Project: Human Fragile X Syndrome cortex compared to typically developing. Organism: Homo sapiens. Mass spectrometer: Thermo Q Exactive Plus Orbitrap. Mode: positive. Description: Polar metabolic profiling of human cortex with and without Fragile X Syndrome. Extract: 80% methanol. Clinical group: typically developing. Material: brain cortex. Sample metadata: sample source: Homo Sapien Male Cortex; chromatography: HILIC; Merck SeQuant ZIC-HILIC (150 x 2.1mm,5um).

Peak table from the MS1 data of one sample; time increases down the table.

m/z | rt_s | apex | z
198.128 | 228 | 2.1e5 | -
229.170 | 228 | 2.0e5 | -
423.130 | 228 | 2.0e5 | -
131.064 | 228 | 1.9e5 | -
143.118 | 228 | 1.9e5 | -
290.074 | 228 | 1.8e5 | -
125.107 | 228 | 1.7e5 | -
133.076 | 228 | 1.6e5 | -
99.092 | 228 | 1.5e5 | -
183.095 | 228 | 1.4e5 | -
153.139 | 228 | 1.4e5 | -
101.108 | 228 | 1.4e5 | -
124.039 | 228 | 1.3e5 | -
85.076 | 228 | 1.2e5 | -
112.087 | 228 | 1.1e5 | -
176.020 | 228 | 8.7e4 | -
202.122 | 228 | 8.7e4 | -
140.011 | 228 | 8.4e4 | -
209.107 | 228 | 7.7e4 | -
146.060 | 228 | 5.9e4 | -
251.200 | 228 | 5.3e4 | -
137.071 | 228 | 4.2e4 | -
312.130 | 230 | 6.6e5 | -
119.086 | 230 | 4.8e5 | -
96.081 | 230 | 2.9e5 | -
305.085 | 230 | 5.5e4 | -
234.185 | 230 | 5.3e4 | -
137.025 | 230 | 4.8e4 | -
232.142 | 230 | 4.7e4 | -
150.055 | 231 | 4.4e5 | -
188.071 | 231 | 3.0e5 | -
326.207 | 231 | 1.3e5 | -
919.991 | 231 | 4.5e4 | -
93.041 | 231 | 4.3e4 | -
122.071 | 231 | 4.3e4 | -
174.112 | 231 | 3.4e4 | -
294.145 | 233 | 9.0e4 | -
297.242 | 233 | 5.1e4 | -
114.092 | 234 | 6.3e5 | -
168.066 | 234 | 3.7e5 | 1
122.081 | 234 | 2.7e5 | -
253.118 | 234 | 1.5e5 | -
270.164 | 234 | 1.1e5 | -
279.134 | 234 | 1.0e5 | -
241.093 | 234 | 7.6e4 | -
194.048 | 234 | 7.3e4 | -
304.129 | 234 | 5.6e4 | -
215.103 | 234 | 5.4e4 | -
212.106 | 234 | 4.6e4 | -
243.134 | 234 | 4.2e4 | -
134.027 | 236 | 6.6e5 | -
313.134 | 236 | 9.8e4 | -
209.102 | 236 | 8.2e4 | -
105.074 | 236 | 6.2e4 | -
316.186 | 236 | 5.7e4 | -
139.075 | 236 | 5.7e4 | -
199.169 | 236 | 4.3e4 | -
189.074 | 236 | 4.2e4 | -
663.452 | 236 | 4.0e4 | -
180.088 | 237 | 4.3e5 | -
103.956 | 237 | 4.0e5 | -
278.038 | 237 | 2.9e5 | -
105.954 | 237 | 2.0e5 | -
423.260 | 237 | 1.0e5 | -
188.107 | 237 | 8.4e4 | -
236.073 | 237 | 7.1e4 | -
334.112 | 237 | 5.7e4 | -
178.131 | 237 | 5.0e4 | -
173.081 | 237 | 4.9e4 | -
116.053 | 237 | 4.2e4 | -
160.076 | 237 | 4.1e4 | -
223.096 | 237 | 3.9e4 | -
156.998 | 238 | 9.1e4 | -
169.061 | 238 | 7.2e4 | -
286.237 | 238 | 6.9e4 | -
75.056 | 238 | 5.0e4 | -
126.055 | 238 | 4.8e4 | -
113.035 | 240 | 6.6e5 | -
276.126 | 240 | 2.0e5 | -
212.084 | 240 | 9.9e4 | -
261.121 | 240 | 8.5e4 | -
357.213 | 240 | 8.0e4 | -
178.114 | 240 | 6.5e4 | -
215.094 | 240 | 5.9e4 | -
276.084 | 240 | 5.7e4 | -
118.082 | 240 | 5.3e4 | -
122.060 | 240 | 4.9e4 | -
224.103 | 240 | 4.8e4 | -
212.037 | 240 | 4.7e4 | -
166.097 | 240 | 4.2e4 | -
225.196 | 240 | 3.8e4 | -
289.139 | 241 | 1.5e5 | -
180.069 | 241 | 6.7e4 | -
213.123 | 241 | 5.4e4 | -
105.070 | 241 | 5.3e4 | -
219.174 | 241 | 5.2e4 | -
179.120 | 241 | 3.6e4 | -
72.081 | 243 | 4.8e5 | -
150.112 | 243 | 4.8e5 | -
128.071 | 243 | 2.5e5 | -
254.102 | 243 | 2.3e5 | -
227.102 | 243 | 2.3e5 | -
235.080 | 243 | 1.5e5 | -
558.560 | 243 | 1.5e5 | -
242.113 | 243 | 1.3e5 | -
437.164 | 243 | 1.3e5 | -
208.097 | 243 | 1.3e5 | -
214.099 | 243 | 1.3e5 | -
136.076 | 243 | 1.2e5 | -
244.189 | 243 | 7.1e4 | -
286.176 | 243 | 6.8e4 | -
222.079 | 243 | 5.9e4 | -
278.247 | 243 | 5.1e4 | -
264.268 | 243 | 4.8e4 | -
136.084 | 243 | 3.7e4 | -
323.105 | 244 | 1.5e5 | -
188.037 | 244 | 1.4e5 | -
129.048 | 244 | 1.3e5 | -
245.165 | 244 | 6.4e4 | -
420.331 | 244 | 5.3e4 | -
210.112 | 244 | 4.9e4 | -
245.149 | 244 | 4.1e4 | -
204.051 | 246 | 7.5e4 | -
274.062 | 246 | 6.3e4 | -
196.133 | 246 | 5.4e4 | -
124.112 | 246 | 5.0e4 | -
269.100 | 246 | 4.5e4 | -
125.071 | 247 | 6.6e5 | 1
301.077 | 247 | 7.9e4 | -
82.066 | 247 | 7.8e4 | -
280.129 | 247 | 7.7e4 | -
507.183 | 247 | 7.0e4 | -
255.106 | 247 | 5.4e4 | -
105.111 | 247 | 5.2e4 | -
242.175 | 247 | 4.2e4 | -
169.097 | 249 | 4.9e5 | -
119.086 | 249 | 4.6e5 | 1
258.110 | 249 | 4.2e5 | -
257.102 | 249 | 3.0e5 | -
289.033 | 249 | 2.3e5 | -
529.165 | 249 | 9.1e4 | -
220.137 | 249 | 7.9e4 | -
260.120 | 249 | 7.1e4 | -
316.161 | 249 | 6.9e4 | -
122.071 | 249 | 5.5e4 | -
324.217 | 249 | 5.0e4 | -
147.076 | 249 | 4.2e4 | -
383.228 | 249 | 4.2e4 | -
172.043 | 250 | 8.5e4 | -
108.045 | 250 | 7.3e4 | -
126.066 | 250 | 6.2e4 | -
343.197 | 250 | 5.6e4 | -
218.211 | 250 | 4.6e4 | -
212.164 | 250 | 4.1e4 | -
235.075 | 250 | 3.8e4 | -
513.219 | 252 | 3.7e5 | 1
295.069 | 252 | 2.0e5 | -
257.095 | 252 | 1.7e5 | -
241.116 | 252 | 1.3e5 | -
220.109 | 252 | 1.2e5 | -
286.958 | 252 | 8.7e4 | -
257.087 | 252 | 6.7e4 | -
355.051 | 252 | 6.2e4 | -
182.081 | 252 | 5.7e4 | -
314.269 | 252 | 5.3e4 | -
354.140 | 252 | 3.7e4 | -
187.108 | 253 | 2.8e5 | -
276.180 | 253 | 2.6e5 | -
124.076 | 253 | 1.8e5 | -
296.135 | 253 | 1.6e5 | -
286.139 | 253 | 7.5e4 | -
92.058 | 253 | 6.7e4 | -
246.133 | 253 | 6.2e4 | -
182.009 | 253 | 3.8e4 | -
160.043 | 254 | 6.3e5 | 1
273.059 | 254 | 5.4e5 | -
114.037 | 254 | 1.5e5 | -
261.163 | 254 | 1.1e5 | -
214.144 | 254 | 1.1e5 | -
180.102 | 254 | 9.4e4 | -
119.049 | 254 | 8.8e4 | -
99.056 | 254 | 8.8e4 | -
138.043 | 254 | 7.9e4 | -
312.191 | 254 | 7.6e4 | -
135.025 | 254 | 6.4e4 | -
127.087 | 254 | 5.9e4 | -
369.149 | 254 | 5.1e4 | -
170.100 | 254 | 4.9e4 | -
197.128 | 254 | 4.6e4 | -
72.081 | 256 | 5.3e5 | -
240.086 | 256 | 3.1e5 | -
289.121 | 256 | 3.1e5 | 1
222.122 | 256 | 2.3e5 | -
138.049 | 256 | 2.3e5 | -
81.045 | 256 | 1.8e5 | -
498.205 | 256 | 1.6e5 | -
169.133 | 256 | 1.5e5 | -
111.056 | 256 | 9.5e4 | -
233.067 | 256 | 6.3e4 | -
372.186 | 256 | 5.9e4 | -
316.186 | 256 | 5.7e4 | -
117.074 | 256 | 4.9e4 | -
114.091 | 257 | 5.5e5 | -
184.097 | 257 | 4.9e5 | 1
257.127 | 257 | 3.8e5 | -
220.129 | 257 | 1.7e5 | -
193.095 | 257 | 8.4e4 | -
102.038 | 257 | 7.3e4 | -
257.149 | 257 | 7.2e4 | -
220.103 | 257 | 6.8e4 | -
251.106 | 257 | 6.5e4 | -
272.160 | 257 | 6.0e4 | -
112.051 | 259 | 5.1e5 | -
221.116 | 259 | 8.9e4 | -
132.089 | 259 | 8.8e4 | -
178.131 | 259 | 7.9e4 | -
241.180 | 259 | 7.1e4 | -
158.027 | 259 | 7.1e4 | -
176.093 | 259 | 5.3e4 | -
180.049 | 259 | 5.2e4 | -
86.060 | 260 | 6.4e5 | -
97.076 | 260 | 2.6e5 | -
247.111 | 260 | 2.5e5 | 1
74.072 | 260 | 2.0e5 | -
282.142 | 260 | 1.4e5 | -
220.127 | 260 | 1.3e5 | -
371.176 | 260 | 1.1e5 | -
238.107 | 260 | 9.6e4 | -
272.095 | 260 | 9.5e4 | -
287.117 | 260 | 7.2e4 | -
179.057 | 260 | 6.7e4 | -
134.118 | 260 | 5.2e4 | -
364.136 | 262 | 2.1e5 | -
223.107 | 262 | 2.1e5 | 1
89.025 | 262 | 2.0e5 | -
302.150 | 262 | 6.1e4 | -
149.046 | 262 | 5.7e4 | -
171.109 | 262 | 4.8e4 | -
149.020 | 262 | 4.6e4 | -
159.100 | 263 | 6.5e5 | -
172.112 | 263 | 5.3e5 | -
114.128 | 263 | 3.4e5 | -
191.085 | 263 | 2.4e5 | -
131.064 | 263 | 2.2e5 | -
100.022 | 263 | 1.3e5 | -
88.040 | 263 | 1.2e5 | -
352.182 | 263 | 1.2e5 | -
268.126 | 263 | 1.0e5 | -
183.095 | 263 | 9.3e4 | -
165.139 | 263 | 6.4e4 | -
342.155 | 263 | 6.2e4 | -
188.107 | 263 | 6.1e4 | -
156.149 | 263 | 4.0e4 | -
416.373 | 264 | 2.8e5 | -
90.018 | 264 | 2.6e5 | -
258.074 | 264 | 1.9e5 | -
389.726 | 264 | 1.0e5 | -
289.186 | 264 | 6.8e4 | -
253.216 | 264 | 4.7e4 | -
196.096 | 264 | 4.3e4 | -
271.092 | 266 | 5.6e5 | -
119.086 | 266 | 5.3e5 | -
103.956 | 266 | 2.8e5 | -
246.114 | 266 | 2.3e5 | -
135.026 | 266 | 1.3e5 | -
162.076 | 266 | 1.3e5 | -
174.112 | 266 | 8.9e4 | -
201.123 | 266 | 7.9e4 | -
428.275 | 266 | 7.1e4 | -
192.086 | 266 | 6.5e4 | -
137.059 | 266 | 5.8e4 | -
122.024 | 266 | 5.4e4 | -
324.091 | 267 | 1.3e5 | -
371.166 | 267 | 1.1e5 | -
278.038 | 267 | 1.0e5 | -
109.076 | 267 | 8.6e4 | -
176.020 | 267 | 6.9e4 | -
256.148 | 267 | 6.6e4 | -
305.124 | 267 | 6.4e4 | -
172.133 | 267 | 6.1e4 | -
127.123 | 267 | 6.0e4 | -
124.112 | 267 | 5.2e4 | -
119.090 | 269 | 3.8e5 | -
98.060 | 269 | 2.0e5 | -
200.092 | 269 | 1.8e5 | -
147.065 | 269 | 7.9e4 | -
85.029 | 269 | 7.8e4 | -
218.133 | 269 | 7.3e4 | -
213.106 | 269 | 7.0e4 | -
182.190 | 269 | 6.8e4 | -
121.029 | 269 | 6.7e4 | -
140.107 | 269 | 4.3e4 | -
114.091 | 270 | 4.6e5 | -
137.065 | 270 | 1.8e5 | -
145.069 | 270 | 1.6e5 | -
114.044 | 270 | 1.1e5 | -
311.179 | 270 | 9.2e4 | -
220.132 | 270 | 9.1e4 | -
293.074 | 270 | 8.4e4 | -
185.128 | 270 | 6.6e4 | -
369.428 | 270 | 5.0e4 | -
210.196 | 272 | 4.9e5 | -
152.057 | 272 | 1.5e5 | -
172.060 | 272 | 6.4e4 | -
193.095 | 272 | 6.4e4 | -
167.093 | 272 | 6.3e4 | -
142.061 | 272 | 4.5e4 | -
338.341 | 272 | 3.8e4 | -
157.170 | 273 | 2.0e5 | -
217.014 | 273 | 1.8e5 | -
114.079 | 275 | 5.8e5 | -
114.028 | 275 | 2.5e5 | -
333.176 | 275 | 2.3e5 | -
122.097 | 275 | 1.1e5 | -
326.146 | 275 | 9.6e4 | -
148.097 | 275 | 8.6e4 | -
324.216 | 275 | 5.4e4 | -
264.082 | 275 | 4.7e4 | -
114.053 | 276 | 4.5e5 | -
115.087 | 276 | 2.2e5 | -
210.079 | 276 | 7.5e4 | -
114.075 | 277 | 3.3e5 | -
366.151 | 277 | 1.5e5 | -
249.107 | 277 | 1.3e5 | -
114.059 | 279 | 5.9e5 | -
114.105 | 279 | 3.2e5 | -
226.024 | 279 | 8.8e4 | -
219.142 | 280 | 5.0e5 | -
152.022 | 280 | 2.9e5 | -
291.045 | 280 | 2.6e5 | -
99.092 | 280 | 5.4e4 | -
86.072 | 282 | 3.7e5 | -
120.076 | 282 | 3.1e5 | -
228.122 | 282 | 3.0e5 | -
339.141 | 282 | 2.0e5 | -
411.173 | 283 | 1.2e5 | -
279.101 | 285 | 9.3e4 | -
114.074 | 286 | 5.7e5 | -
120.076 | 286 | 4.6e5 | -
158.117 | 286 | 4.3e5 | -
140.070 | 286 | 1.3e5 | -
183.149 | 286 | 7.3e4 | -
325.154 | 288 | 5.4e5 | -
115.072 | 288 | 2.7e5 | -
239.148 | 288 | 1.4e5 | -
236.072 | 288 | 1.2e5 | -
536.394 | 288 | 1.1e5 | -
373.321 | 288 | 9.2e4 | -
250.051 | 289 | 6.1e5 | -
114.054 | 289 | 5.3e5 | -
90.055 | 289 | 5.1e5 | -
210.050 | 289 | 4.1e5 | 1
166.064 | 289 | 2.1e5 | -
74.072 | 289 | 2.0e5 | -
211.105 | 289 | 1.6e5 | -
134.081 | 289 | 1.5e5 | -
121.065 | 289 | 1.4e5 | -
116.107 | 289 | 1.4e5 | -
128.028 | 289 | 1.1e5 | -
147.065 | 289 | 8.8e4 | -
297.242 | 289 | 7.8e4 | -
171.076 | 290 | 6.5e5 | -
298.114 | 290 | 6.5e5 | 1
121.078 | 290 | 3.8e5 | -
120.087 | 290 | 3.8e5 | -
166.096 | 290 | 3.2e5 | -
181.053 | 290 | 1.5e5 | -
120.091 | 290 | 1.1e5 | -
113.060 | 290 | 8.2e4 | -
211.200 | 290 | 7.2e4 | -
93.070 | 292 | 4.1e5 | -
132.065 | 292 | 3.3e5 | -
226.082 | 292 | 2.8e5 | -
144.081 | 292 | 2.5e5 | -
267.058 | 292 | 2.4e5 | -
119.073 | 292 | 2.1e5 | -
79.055 | 292 | 1.4e5 | -
269.074 | 292 | 1.3e5 | -
223.034 | 292 | 1.1e5 | -
167.083 | 293 | 5.1e5 | -
276.126 | 293 | 3.7e5 | -
102.047 | 293 | 3.0e5 | -
190.086 | 293 | 2.8e5 | -
77.039 | 293 | 2.0e5 | -
454.119 | 293 | 1.7e5 | -
105.070 | 293 | 1.7e5 | -
268.127 | 293 | 1.5e5 | -
213.087 | 293 | 1.0e5 | -
247.148 | 293 | 7.2e4 | -
143.081 | 295 | 6.2e5 | -
108.045 | 295 | 2.4e5 | -
143.118 | 295 | 2.2e5 | -
187.108 | 295 | 1.8e5 | -
92.058 | 295 | 1.7e5 | -
192.102 | 295 | 1.5e5 | -
404.217 | 295 | 1.4e5 | -
449.009 | 295 | 1.2e5 | -
244.063 | 295 | 9.9e4 | -
193.095 | 295 | 9.0e4 | -
175.131 | 295 | 7.2e4 | -
